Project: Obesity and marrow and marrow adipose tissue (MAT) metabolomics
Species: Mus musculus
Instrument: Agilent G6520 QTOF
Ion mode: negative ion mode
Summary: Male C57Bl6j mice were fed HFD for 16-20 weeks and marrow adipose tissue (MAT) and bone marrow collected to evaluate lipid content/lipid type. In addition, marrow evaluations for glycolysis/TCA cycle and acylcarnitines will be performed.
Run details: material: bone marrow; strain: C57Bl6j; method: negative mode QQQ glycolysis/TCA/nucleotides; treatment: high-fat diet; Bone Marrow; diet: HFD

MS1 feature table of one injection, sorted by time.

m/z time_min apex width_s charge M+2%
529.264 3.01 3.1e3 10 - -
589.242 3.01 2.6e3 9 - -
197.808 3.01 1.7e3 33 - -
624.434 3.01 1.5e3 9 - -
485.291 3.02 2.4e3 12 - -
565.237 3.02 2.1e3 12 - -
447.138 3.02 1.6e3 9 - -
261.059 3.02 1.4e3 11 - -
377.194 3.04 4.7e3 5 - -
481.263 3.04 4.4e3 11 - -
247.169 3.04 2.1e3 11 - -
224.057 3.06 2.2e3 9 - -
576.318 3.06 1.9e3 12 - -
195.811 3.06 1.3e3 23 - -
179.102 3.07 2.2e3 11 - -
399.236 3.07 1.8e3 18 - -
393.166 3.07 1.5e3 6 - -
571.271 3.09 4.9e3 14 - -
239.127 3.09 3.6e3 8 - -
575.302 3.11 3.5e3 13 - -
377.088 3.11 2.9e3 26 - -
573.286 3.11 2.8e3 14 1 -
237.078 3.11 2.6e3 8 - -
235.168 3.11 2.0e3 12 - -
480.315 3.11 1.7e3 14 - -
172.995 3.12 6.0e3 10 - -
315.200 3.12 4.1e3 7 - -
630.388 3.12 2.1e3 15 - -
330.245 3.12 1.4e3 5 - -
371.200 3.14 4.8e3 19 - -
353.192 3.14 3.0e3 7 - -
211.168 3.14 1.4e3 13 - -
393.173 3.14 1.3e3 5 - -
119.034 3.16 1.7e3 38 - -
211.171 3.16 1.5e3 8 - -
403.202 3.16 1.4e3 16 - -
241.075 3.17 4.7e3 13 - -
207.135 3.17 1.8e3 13 - -
198.157 3.17 1.5e3 16 - -
209.068 3.17 1.4e3 14 - -
188.026 3.17 1.4e3 15 - -
166.030 3.19 5.3e3 40 - -
244.137 3.19 2.9e3 15 - -
272.057 3.19 2.0e3 5 - -
415.230 3.19 1.7e3 6 - -
274.058 3.19 1.5e3 15 - -
275.055 3.21 5.8e3 70 - -
245.045 3.21 4.0e3 21 - -
217.035 3.21 4.0e3 25 - -
373.203 3.21 3.2e3 12 - -
372.199 3.21 1.4e3 7 - -
277.055 3.22 2.3e3 22 - -
523.268 3.22 1.8e3 13 - -
195.138 3.22 1.7e3 14 - -
202.055 3.22 1.4e3 7 - -
309.275 3.24 2.4e3 7 - -
395.200 3.24 1.8e3 10 - -
882.530 3.24 1.5e3 13 - -
215.165 3.26 3.8e3 21 1 -
291.193 3.26 2.6e3 20 - -
300.091 3.26 2.5e3 11 - -
397.211 3.26 1.7e3 12 - -
272.060 3.26 1.7e3 6 - -
318.106 3.26 1.6e3 11 - -
188.031 3.26 1.3e3 14 - -
185.154 3.27 3.1e3 17 - -
221.154 3.27 2.2e3 22 - -
347.198 3.27 2.1e3 13 - -
309.182 3.29 4.7e3 13 - -
329.171 3.29 3.5e3 9 - -
128.068 3.29 2.3e3 14 - -
824.563 3.29 1.4e3 7 - -
219.139 3.31 3.5e3 19 - -
858.526 3.31 2.0e3 15 - -
236.104 3.31 1.9e3 8 - -
389.196 3.31 1.6e3 9 - -
621.325 3.31 1.6e3 20 - -
310.170 3.31 1.4e3 20 - -
820.545 3.32 2.4e3 8 - -
818.534 3.32 1.3e3 11 - -
193.098 3.32 1.3e3 18 - -
794.535 3.36 4.0e3 15 1 -
369.188 3.37 4.0e3 14 1 -
315.248 3.37 2.8e3 19 - -
213.017 3.37 1.6e3 7 - -
365.270 3.39 5.5e3 20 1 -
291.187 3.39 2.3e3 6 - -
371.194 3.41 3.5e3 21 - -
820.528 3.41 2.3e3 7 - -
792.524 3.41 1.4e3 17 1 -
647.322 3.42 2.6e3 24 1 -
769.523 3.42 2.3e3 15 - -
381.258 3.42 1.6e3 10 - -
172.142 3.42 1.6e3 24 - -
267.197 3.44 2.1e3 11 - -
265.064 3.44 1.3e3 16 - -
450.208 3.46 5.4e3 28 - -
586.345 3.46 3.6e3 31 - -
329.164 3.46 2.0e3 4 - -
804.487 3.46 2.0e3 16 1 -
265.177 3.46 1.7e3 7 - -
772.547 3.47 4.7e3 18 1 -
768.521 3.47 4.4e3 15 - -
774.556 3.47 3.0e3 15 1 -
815.559 3.47 1.4e3 15 - -
243.195 3.47 1.4e3 9 - -
770.534 3.49 2.7e3 17 1 -
325.195 3.49 1.4e3 13 - -
771.532 3.49 1.3e3 18 - -
187.131 3.50 4.0e3 14 - -
167.107 3.50 2.3e3 20 - -
169.123 3.50 2.2e3 25 - -
307.264 3.50 1.7e3 17 - -
780.484 3.50 1.3e3 16 - -
645.304 3.52 1.8e3 24 - -
746.532 3.54 3.9e3 17 1 -
339.251 3.54 3.4e3 20 - -
643.293 3.54 2.2e3 25 - -
265.060 3.54 1.3e3 8 - -
824.546 3.55 3.7e3 14 1 -
415.225 3.55 2.9e3 19 - -
369.194 3.55 2.9e3 8 - -
128.068 3.55 2.3e3 4 - -
277.055 3.55 2.2e3 18 - -
210.042 3.55 1.4e3 11 - -
583.327 3.57 6.1e3 25 1 -
744.521 3.57 3.4e3 17 1 -
373.201 3.57 2.2e3 16 - -
825.544 3.57 1.8e3 15 - -
355.227 3.57 1.8e3 7 - -
640.404 3.57 1.4e3 17 - -
419.223 3.57 1.4e3 25 - -
98.007 3.59 4.0e3 49 - -
222.131 3.59 3.1e3 30 - -
273.135 3.59 2.6e3 24 - -
602.331 3.59 2.1e3 26 - -
405.215 3.59 1.3e3 7 - -
269.146 3.59 1.3e3 7 - -
127.015 3.60 2.3e3 54 - -
826.538 3.60 1.7e3 21 1 -
718.505 3.60 1.3e3 15 - -
486.186 3.62 3.6e3 25 - -
734.498 3.62 3.0e3 15 - -
557.311 3.62 2.7e3 27 1 -
622.310 3.62 2.7e3 25 1 -
271.217 3.62 2.0e3 9 - -
259.122 3.64 1.9e3 25 - -
488.185 3.64 1.7e3 30 - -
367.215 3.64 1.3e3 14 - -
732.484 3.65 4.7e3 15 1 -
572.295 3.65 4.4e3 25 1 -
204.985 3.65 3.3e3 52 - -
325.187 3.65 2.9e3 13 - -
218.049 3.65 2.7e3 21 - -
251.128 3.65 2.5e3 22 - -
347.179 3.65 1.5e3 10 - -
657.281 3.65 1.3e3 28 - -
233.119 3.67 5.9e3 16 1 -
222.083 3.67 4.1e3 20 - -
217.033 3.67 3.5e3 22 - -
126.021 3.67 2.9e3 47 - -
392.216 3.67 2.5e3 25 - -
451.206 3.67 2.1e3 13 - -
365.266 3.67 2.0e3 7 - -
663.323 3.67 1.4e3 7 - -
416.228 3.67 1.3e3 25 - -
59.014 3.69 4.1e3 71 - -
280.236 3.69 2.9e3 26 - -
327.224 3.69 2.6e3 17 - -
311.157 3.69 1.7e3 9 - -
417.222 3.69 1.5e3 45 - -
735.502 3.69 1.4e3 15 - -
349.198 3.69 1.3e3 9 - -
421.211 3.70 1.6e3 10 - -
241.217 3.70 1.4e3 53 - -
220.119 3.72 4.6e3 47 - -
381.264 3.72 3.9e3 39 - -
279.041 3.72 2.7e3 21 - -
331.175 3.72 1.7e3 14 - -
453.105 3.72 1.5e3 21 - -
277.157 3.74 3.9e3 36 - -
243.172 3.74 3.1e3 15 - -
177.091 3.74 2.0e3 23 - -
170.077 3.74 1.8e3 61 - -
277.210 3.74 1.5e3 20 - -
214.066 3.75 3.7e3 52 - -
452.102 3.75 3.0e3 45 - -
325.184 3.75 2.6e3 21 - -
230.079 3.75 1.5e3 46 - -
337.125 3.75 1.4e3 16 - -
425.164 3.77 3.2e3 40 - -
256.094 3.77 2.1e3 40 - -
395.239 3.77 1.7e3 9 - -
265.061 3.77 1.6e3 34 - -
206.049 3.79 3.3e3 13 - -
397.257 3.79 2.5e3 53 - -
117.075 3.80 5.0e3 55 - -
266.056 3.80 4.6e3 55 - -
450.096 3.80 3.9e3 48 - -
303.142 3.80 3.1e3 18 1 -
